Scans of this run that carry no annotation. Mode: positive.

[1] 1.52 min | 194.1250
# ++++ (> 50 %)
135.0445
# +++ (15–50 %)
154.9420 / 170.9070
# ++ (4–15 %)
90.9467 / 105.0744 / 107.0472 / 111.9339 / 130.9990 / 136.9292 / 141.1400 / 143.0378 / 150.0864 / 152.9018 / 165.0464 / 166.9297 / 172.9533 / 174.8777 / 177.0746 / 178.9186 / 180.9129 / 190.1439 / 190.9417

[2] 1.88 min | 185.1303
# ++++ (> 50 %)
97.9681 / 113.9632
# +++ (15–50 %)
84.9586 / 88.9320 / 100.9321 / 116.9729 / 141.9598 / 146.9600 / 159.9675 / 163.9372
# ++ (4–15 %)
98.9354 / 98.9693 / 105.9303 / 115.9808 / 118.9664 / 125.9618 / 128.9316 / 130.8950 / 131.9737 / 132.9469 / 145.0556 / 166.9220

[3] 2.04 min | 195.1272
# ++++ (> 50 %)
135.0432
# +++ (15–50 %)
107.0487 / 136.0470
# ++ (4–15 %)
84.9584 / 102.9453 / 111.0104 / 118.9194 / 134.0190 / 147.0597 / 149.0637 / 150.0275 / 152.9256 / 152.9497 / 161.9100 / 162.8986 / 163.0585 / 168.9231 / 170.9137 / 180.9103 / 182.9127 / 188.9271 / 190.9730

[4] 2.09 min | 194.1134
# ++++ (> 50 %)
107.0501 / 135.0437
# +++ (15–50 %)
136.0480
# ++ (4–15 %)
89.0595 / 90.9031 / 100.0757 / 116.9112 / 118.9425 / 128.9906 / 130.0101 / 136.9308 / 147.9939 / 154.9638 / 161.9034 / 165.0551 / 168.9272 / 169.0799 / 170.9180 / 170.9388 / 173.9062 / 180.9237 / 183.9010

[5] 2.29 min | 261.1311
# ++++ (> 50 %)
261.1328
# +++ (15–50 %)
154.9337
# ++ (4–15 %)
84.9536 / 97.9511 / 102.0535 / 110.0693 / 111.0457 / 128.0655 / 133.0642 / 141.0097 / 143.0459 / 148.9900 / 153.9320 / 179.9246 / 181.0017 / 195.0815 / 204.9792 / 209.9504 / 212.9888 / 250.8694 / 252.9627 / 253.1059

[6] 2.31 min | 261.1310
# ++++ (> 50 %)
261.1291
# +++ (15–50 %)
98.9837
# ++ (4–15 %)
84.9593 / 88.9514 / 93.0701 / 108.9159 / 114.0442 / 119.0869 / 120.0798 / 121.0397 / 136.9304 / 140.9614 / 141.0221 / 142.9723 / 146.9244 / 148.9635 / 158.9726 / 167.1088 / 176.8999 / 196.9265 / 203.0725 / 248.9377

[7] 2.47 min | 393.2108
# ++++ (> 50 %)
393.2084
# ++ (4–15 %)
99.9865 / 112.0070 / 123.0614 / 175.1125 / 180.0823 / 216.9379 / 221.8723 / 227.0678 / 228.0878 / 254.8897 / 255.9803 / 256.0206 / 265.0226 / 299.1021 / 301.8175 / 305.1346 / 312.1611 / 324.0013 / 327.1549 / 351.8556 / 383.0415

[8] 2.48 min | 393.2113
# ++++ (> 50 %)
393.2068
# ++ (4–15 %)
133.9674 / 154.9575 / 178.0331 / 190.9641 / 202.1114 / 215.1803 / 215.9682 / 216.8775 / 222.9502 / 232.9271 / 245.0746 / 249.9470 / 253.8819 / 267.9403 / 270.9731 / 271.9288 / 308.0918 / 309.1504 / 311.1638 / 318.8605 / 387.0742

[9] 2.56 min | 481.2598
# ++++ (> 50 %)
481.2584
# ++ (4–15 %)
97.9896 / 145.0807 / 170.9651 / 182.0099 / 212.0744 / 231.0202 / 231.0982 / 233.9336 / 279.7941 / 288.9896 / 291.1383 / 298.9894 / 319.1612 / 341.9355 / 347.8331 / 350.9693 / 367.8457 / 374.8387 / 378.8143 / 393.9447 / 421.2324

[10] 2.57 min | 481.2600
# ++++ (> 50 %)
481.2615
# +++ (15–50 %)
308.8820 / 415.9199
# ++ (4–15 %)
83.0708 / 175.0367 / 186.0478 / 203.0839 / 244.9165 / 283.0333 / 299.0071 / 328.7170 / 329.7072 / 331.8783 / 339.0020 / 359.9412 / 370.9084 / 373.0354 / 377.9302 / 386.0336 / 393.4355 / 425.8527 / 447.7856

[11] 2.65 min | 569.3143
# ++++ (> 50 %)
569.3107
# +++ (15–50 %)
408.9445 / 426.3150
# ++ (4–15 %)
199.0713 / 207.0407 / 260.9524 / 294.1122 / 296.9775 / 302.1380 / 323.2305 / 325.0329 / 326.9792 / 333.8370 / 370.1259 / 393.9706 / 394.8979 / 405.0364 / 420.0276 / 464.8897 / 464.9577 / 476.5067 / 510.0262

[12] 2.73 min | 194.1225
# ++++ (> 50 %)
107.0492 / 135.0442
# +++ (15–50 %)
147.0824
# ++ (4–15 %)
77.9425 / 91.0537 / 92.9012 / 96.0900 / 113.9391 / 123.0777 / 124.9953 / 127.0122 / 136.0456 / 136.9522 / 137.0676 / 141.9703 / 148.0707 / 152.0177 / 168.9244 / 182.9738 / 194.1197
# + (≤ 4 %)
84.9598 / 109.9257

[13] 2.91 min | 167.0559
# ++++ (> 50 %)
84.9596
# +++ (15–50 %)
120.0810 / 133.0139 / 151.0215
# ++ (4–15 %)
77.0369 / 99.9472 / 103.0560 / 108.9967 / 118.9230 / 119.0198 / 121.0715 / 124.0002 / 128.0191 / 132.9636 / 134.0087 / 135.0994 / 136.9310 / 139.0272 / 140.9525 / 150.8942 / 153.0166 / 156.9715

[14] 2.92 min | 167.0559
# ++++ (> 50 %)
84.9589
# +++ (15–50 %)
102.9701
# ++ (4–15 %)
79.0529 / 86.9587 / 90.9030 / 92.9885 / 105.0757 / 109.0544 / 116.0030 / 116.9838 / 120.0798 / 121.0633 / 133.0110 / 134.0156 / 139.0448 / 143.9945 / 148.9966 / 151.0248 / 152.9995

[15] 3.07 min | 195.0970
# ++++ (> 50 %)
135.0434
# +++ (15–50 %)
107.0517
# ++ (4–15 %)
81.0717 / 105.0709 / 129.9465 / 131.0865 / 133.9294 / 135.0109 / 136.0470 / 136.9308 / 140.9497 / 144.9492 / 154.9733 / 155.9641 / 158.9638 / 161.0680 / 170.9119 / 173.9844 / 174.9767 / 178.0802 / 178.1410 / 193.1073

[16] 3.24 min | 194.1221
# ++++ (> 50 %)
107.0491 / 135.0444
# +++ (15–50 %)
108.0508
# ++ (4–15 %)
82.9332 / 84.9379 / 90.9037 / 106.0663 / 113.9613 / 116.9962 / 119.0705 / 122.0494 / 131.9178 / 150.9773 / 152.9500 / 154.0754 / 162.8961 / 169.0011 / 178.9194 / 186.9377 / 188.9220 / 189.0017 / 192.1061

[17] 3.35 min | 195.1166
# ++++ (> 50 %)
135.0442
# +++ (15–50 %)
107.0476
# ++ (4–15 %)
79.0529 / 91.0514 / 94.0286 / 101.9506 / 136.0489 / 137.0517 / 141.1400 / 163.0324 / 170.8644 / 170.9454
# + (≤ 4 %)
83.9403 / 122.0890 / 150.9113 / 152.9490

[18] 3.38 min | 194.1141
# ++++ (> 50 %)
135.0442
# +++ (15–50 %)
107.0483 / 136.0504
# ++ (4–15 %)
77.0372 / 84.9559 / 85.9445 / 98.0583 / 102.9217 / 113.9431 / 116.9330 / 132.9233 / 133.0789 / 149.0165 / 168.9437 / 170.9151 / 180.9163 / 184.8394 / 188.9236 / 190.8900
# + (≤ 4 %)
108.0824 / 132.9052 / 186.9291

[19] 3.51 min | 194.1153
# ++++ (> 50 %)
135.0438
# +++ (15–50 %)
91.0512 / 107.0480
# ++ (4–15 %)
78.0386 / 88.9521 / 96.9372 / 97.9966 / 105.0452 / 110.9756 / 113.9596 / 123.9631 / 124.1125 / 136.9311 / 142.9684 / 154.0708 / 166.9626 / 168.9061 / 170.9131 / 171.0486 / 174.9766 / 178.0732 / 190.8820

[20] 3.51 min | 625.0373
# ++++ (> 50 %)
622.0280
# +++ (15–50 %)
540.0055 / 623.0298
# ++ (4–15 %)
393.9709 / 477.9887
# + (≤ 4 %)
413.9787 / 455.9919 / 475.9899 / 558.0148

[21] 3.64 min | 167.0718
# ++++ (> 50 %)
84.9585
# ++ (4–15 %)
77.0362 / 81.0459 / 96.0204 / 112.0103 / 124.0839 / 142.9999 / 149.0197 / 156.9711

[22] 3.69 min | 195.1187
# ++++ (> 50 %)
107.0494 / 135.0449
# ++ (4–15 %)
78.9220 / 82.9330 / 84.9587 / 85.0299 / 90.0423 / 90.9030 / 92.0229 / 92.9048 / 98.0582 / 98.9638 / 108.0534 / 115.9536 / 118.9245 / 123.0130 / 124.9899 / 126.9757 / 154.0686 / 157.0632 / 158.9680 / 167.0570

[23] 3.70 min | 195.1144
# ++++ (> 50 %)
107.0482 / 135.0444
# +++ (15–50 %)
91.0523 / 136.0517
# ++ (4–15 %)
76.9268 / 82.9283 / 92.9023 / 118.9245 / 130.0652 / 131.9193 / 133.0649 / 134.9020 / 135.0767 / 138.1514 / 139.0548 / 140.0525 / 148.8968 / 155.9778 / 161.0349 / 163.0354 / 166.9583 / 179.0910

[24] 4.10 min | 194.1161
# ++++ (> 50 %)
107.0485 / 135.0439
# +++ (15–50 %)
108.0577 / 115.0052
# ++ (4–15 %)
81.9586 / 98.9828 / 104.9560 / 105.0713 / 110.9125 / 116.9328 / 123.0993 / 123.9597 / 131.0017 / 140.9507 / 143.9644 / 145.0174 / 149.0450 / 149.1090 / 149.9294 / 151.9382 / 170.9153 / 170.9409

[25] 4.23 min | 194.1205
# ++++ (> 50 %)
107.0484 / 135.0450
# ++ (4–15 %)
79.0526 / 85.9450 / 108.0537 / 112.9298 / 114.9046 / 127.0860 / 130.0098 / 135.9638 / 136.0547 / 136.0994 / 136.9326 / 137.0782 / 137.9644 / 148.9374 / 151.9685 / 168.9253 / 179.0907 / 188.9324
# + (≤ 4 %)
82.9333 / 179.0334

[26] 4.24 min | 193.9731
# ++++ (> 50 %)
135.0452
# +++ (15–50 %)
107.0488
# ++ (4–15 %)
81.0319 / 95.0534 / 98.0612 / 113.9394 / 120.9292 / 128.0296 / 130.8880 / 131.9202 / 134.9417 / 136.0459 / 150.0547 / 150.9321 / 150.9682 / 153.9414 / 154.0782 / 156.9556 / 164.9158 / 173.0129 / 186.9375
# + (≤ 4 %)
122.9005

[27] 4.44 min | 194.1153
# ++++ (> 50 %)
107.0501 / 135.0457
# +++ (15–50 %)
136.9315
# ++ (4–15 %)
79.0532 / 84.9595 / 97.9832 / 105.0614 / 111.9387 / 118.9202 / 127.9113 / 130.0776 / 131.0016 / 135.0886 / 136.0477 / 137.1306 / 141.9771 / 149.1038 / 151.0915 / 153.0377 / 168.9259 / 169.9485 / 184.9481

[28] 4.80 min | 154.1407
# ++++ (> 50 %)
78.9228 / 83.0583 / 83.9342 / 96.0810 / 118.9218 / 119.9439 / 126.9792
# +++ (15–50 %)
136.9238 / 144.0433

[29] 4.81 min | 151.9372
# ++++ (> 50 %)
78.9823 / 83.0602 / 84.9365 / 85.9451 / 88.0232 / 98.0813 / 100.0733 / 128.9631 / 131.9799 / 135.1021 / 150.1278
# +++ (15–50 %)
96.0790 / 111.0869 / 125.1082

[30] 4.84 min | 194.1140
# ++++ (> 50 %)
135.0429
# ++ (4–15 %)
82.9451 / 85.9484 / 90.9065 / 93.0676 / 106.0738 / 107.0472 / 114.9500 / 123.0668 / 134.9434 / 136.0463 / 136.9330 / 151.1132 / 154.9337 / 155.0822 / 170.9167 / 170.9681 / 178.9893 / 194.1163
# + (≤ 4 %)
131.9197 / 174.0607 / 178.0763

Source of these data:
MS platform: maXis
Sample: run type: blank; method: polar C18 reverse phase, positive ESI, maXis Q-ToF
Dataset: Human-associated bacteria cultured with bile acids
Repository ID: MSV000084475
